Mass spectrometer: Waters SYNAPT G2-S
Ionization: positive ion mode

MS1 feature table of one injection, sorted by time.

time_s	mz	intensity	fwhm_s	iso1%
1143	468.7637	4.1e2	41	-
1143	289.8597	3.3e2	16	-
1143	422.8521	3.0e2	33	-
1143	421.7812	2.8e2	33	-
1143	376.8499	2.7e2	40	-
1147	470.7895	5.5e2	35	39
1147	475.8088	4.6e2	25	-
1147	281.8603	4.1e2	40	-
1147	408.8516	3.8e2	61	-
1147	356.8041	3.6e2	25	-
1147	319.8554	3.4e2	48	-
1147	275.8872	3.1e2	59	-
1147	467.7916	3.0e2	49	-
1147	411.7532	2.8e2	23	-
1151	301.0773	1.3e3	44	-
1151	323.8284	4.4e2	48	-
1151	412.7610	4.4e2	76	-
1151	538.2675	4.3e2	23	-
1151	428.0365	4.2e2	52	-
1151	481.2816	3.1e2	56	-
1151	332.9450	3.1e2	56	-
1151	489.7379	3.1e2	25	-
1151	336.8570	3.1e2	28	-
1151	464.0762	3.0e2	49	-
1151	390.8208	2.9e2	28	-
1151	347.8089	2.3e2	51	-
1156	290.8595	4.3e2	77	-
1156	483.7919	3.1e2	67	-
1156	348.0750	2.9e2	23	-
1156	385.8124	2.2e2	28	-
1159	355.0704	3.7e2	120	-
1159	507.7503	3.2e2	36	-
1159	347.8447	2.9e2	36	-
1159	399.8330	2.6e2	20	-
1162	399.7985	9.8e2	79	-
1162	379.8246	6.9e2	41	-
1162	318.8534	6.8e2	41	-
1162	314.8786	4.3e2	36	-
1162	381.8165	3.8e2	92	-
1162	393.8176	3.3e2	41	-
